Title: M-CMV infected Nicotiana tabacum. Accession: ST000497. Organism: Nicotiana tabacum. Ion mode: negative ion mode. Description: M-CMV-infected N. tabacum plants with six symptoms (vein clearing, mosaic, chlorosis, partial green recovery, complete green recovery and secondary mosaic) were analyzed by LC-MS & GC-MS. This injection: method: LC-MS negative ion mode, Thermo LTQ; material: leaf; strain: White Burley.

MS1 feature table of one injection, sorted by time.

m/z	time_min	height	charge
426.3	3.70	8.3e2	-
399.2	3.70	7.2e2	-
507.2	3.70	7.0e2	-
508.3	3.70	5.6e2	-
517.2	3.71	2.3e3	-
449.2	3.71	1.7e3	-
373.3	3.71	1.1e3	-
375.2	3.71	1.0e3	-
265.0	3.71	8.6e2	-
565.2	3.71	6.1e2	-
268.1	3.72	1.0e3	-
278.6	3.72	6.5e2	-
372.4	3.72	6.4e2	-
463.2	3.72	2.8e3	1
509.4	3.72	1.7e3	1
885.5	3.72	5.7e2	-
408.3	3.72	5.6e2	-
341.2	3.73	2.2e3	-
398.2	3.73	5.8e2	-
511.3	3.73	5.7e2	-
396.1	3.73	5.2e2	-
364.5	3.74	8.0e2	-
425.2	3.74	6.5e2	-
423.1	3.74	6.2e2	-
160.1	3.75	8.9e2	-
465.3	3.75	7.7e2	-
320.7	3.75	7.6e2	-
473.4	3.75	5.2e2	-
321.2	3.76	2.5e3	1
253.1	3.76	1.9e3	-
417.3	3.76	9.3e2	-
595.3	3.76	7.8e2	-
236.2	3.76	6.4e2	-
362.6	3.76	5.6e2	-
406.3	3.76	5.3e2	-
86.3	3.77	1.6e3	-
307.2	3.77	1.3e3	-
405.3	3.77	1.1e3	-
564.6	3.77	9.0e2	-
586.7	3.77	8.2e2	-
647.4	3.77	5.9e2	-
308.3	3.77	5.9e2	-
477.3	3.77	5.8e2	-
434.3	3.77	5.8e2	-
596.2	3.77	5.2e2	-
587.5	3.77	4.2e3	1
293.3	3.77	2.4e3	-
337.2	3.77	2.1e3	1
938.1	3.77	1.4e3	-
627.4	3.77	9.6e2	-
626.2	3.77	8.9e2	-
359.1	3.77	8.6e2	-
625.3	3.77	7.9e2	-
437.0	3.77	7.0e2	-
539.1	3.77	6.5e2	-
349.3	3.78	3.3e3	-
444.4	3.78	1.8e3	-
576.4	3.78	1.3e3	1
383.3	3.78	1.0e3	-
601.5	3.78	8.3e2	-
515.5	3.78	7.2e2	-
846.0	3.78	7.2e2	-
578.8	3.78	6.8e2	-
600.6	3.78	6.5e2	-
427.2	3.78	5.6e2	-
289.2	3.79	3.3e3	1
516.5	3.79	1.9e3	-
461.3	3.79	1.1e3	-
387.3	3.79	1.1e3	-
462.4	3.79	8.0e2	-
296.4	3.79	7.6e2	-
418.4	3.79	7.0e2	-
428.4	3.79	5.7e2	-
571.3	3.79	5.5e2	-
162.1	3.80	2.3e3	-
415.3	3.80	2.1e3	1
363.3	3.80	1.3e3	-
443.3	3.80	1.2e3	-
822.2	3.80	1.2e3	-
409.2	3.80	1.0e3	-
487.4	3.80	8.6e2	-
497.4	3.80	6.0e2	-
549.1	3.80	6.0e2	-
983.2	3.80	5.4e2	-
852.7	3.80	5.1e2	1
698.4	3.80	5.1e2	-
453.3	3.81	1.7e3	-
280.5	3.81	1.4e3	-
475.4	3.81	1.4e3	-
313.1	3.81	1.4e3	-
819.3	3.81	1.1e3	-
456.4	3.81	1.0e3	1
265.1	3.81	8.0e2	-
140.1	3.81	7.6e2	-
360.4	3.81	5.5e2	-
857.2	3.82	3.0e3	1
341.2	3.82	2.3e3	-
329.2	3.82	2.0e3	1
439.2	3.82	1.1e3	-
319.5	3.82	9.6e2	-
236.5	3.82	9.4e2	-
441.2	3.82	9.4e2	-
847.3	3.82	9.1e2	1
353.0	3.82	7.5e2	-
873.3	3.82	7.3e2	-
685.3	3.82	6.8e2	-
555.3	3.82	6.0e2	-
901.0	3.82	5.7e2	-
339.2	3.82	1.1e3	-
825.3	3.82	8.9e2	1
506.4	3.82	6.0e2	-
652.3	3.83	8.6e2	-
372.3	3.83	8.4e2	-
370.2	3.84	2.0e3	-
317.4	3.84	8.6e2	-
352.2	3.84	5.9e2	-
259.0	3.84	5.3e2	-
446.4	3.85	8.9e2	-
527.4	3.85	6.6e2	-
478.6	3.85	5.6e2	-
423.2	3.85	5.1e2	-
317.0	3.85	5.1e2	-
369.2	3.86	4.9e3	-
301.2	3.86	2.0e3	-
391.2	3.86	1.3e3	-
412.6	3.86	9.4e2	-
442.5	3.86	7.6e2	-
630.5	3.86	6.9e2	-
328.3	3.86	6.9e2	-
509.4	3.86	6.7e2	-
432.2	3.86	6.0e2	-
598.4	3.86	5.1e2	-
703.5	3.86	5.1e2	-
429.3	3.87	1.4e3	-
343.3	3.87	1.0e3	-
489.4	3.87	8.9e2	-
491.4	3.87	8.8e2	-
192.2	3.87	7.6e2	-
146.0	3.88	4.7e3	-
288.2	3.88	1.7e3	-
453.3	3.88	1.4e3	-
846.2	3.88	1.1e3	-
821.3	3.88	1.1e3	1
220.3	3.88	9.4e2	-
210.1	3.88	7.0e2	-
565.0	3.88	6.3e2	-
651.1	3.88	6.0e2	-
481.2	3.88	4.9e3	-
485.4	3.88	2.6e3	1
250.3	3.88	2.1e3	-
472.4	3.88	1.1e3	-
587.0	3.88	9.8e2	-
217.1	3.88	6.5e2	-
590.6	3.88	6.2e2	-
287.0	3.88	5.4e2	-
449.2	3.89	2.7e3	-
291.2	3.89	2.2e3	-
315.2	3.89	2.1e3	1
827.4	3.89	1.7e3	1
402.4	3.89	1.2e3	-
401.1	3.89	9.7e2	-
543.1	3.89	8.5e2	-
532.5	3.89	7.7e2	-
849.4	3.89	7.4e2	-
258.5	3.89	5.5e2	-
295.1	3.90	1.7e3	-
400.6	3.90	8.1e2	-
395.2	3.90	6.3e2	-
512.2	3.90	5.0e2	-
445.3	3.91	4.4e3	1
297.2	3.91	1.3e3	-
222.2	3.91	9.6e2	-
335.0	3.91	8.7e2	-
437.3	3.91	8.5e2	-
570.5	3.91	5.5e2	-
237.0	3.92	9.3e2	-
296.7	3.92	6.9e2	-
377.2	3.92	6.7e2	-
111.1	3.93	1.7e3	-
467.3	3.93	9.7e2	-
538.8	3.93	5.0e2	-
334.4	3.93	7.0e2	-
468.4	3.93	5.4e2	-
249.1	3.94	2.4e3	-
365.2	3.94	1.8e3	-
482.3	3.94	1.4e3	-
598.5	3.94	9.5e2	-
340.3	3.94	7.2e2	-
471.3	3.94	7.1e2	-
484.2	3.94	5.9e2	-
444.2	3.94	5.1e2	-
300.4	3.95	2.5e3	-
803.3	3.95	1.4e3	-
426.2	3.95	7.9e2	-
332.7	3.95	7.8e2	-
395.3	3.95	7.7e2	-
478.3	3.95	7.4e2	-
599.4	3.95	6.7e2	-
631.5	3.95	6.2e2	-
268.2	3.95	5.9e2	-
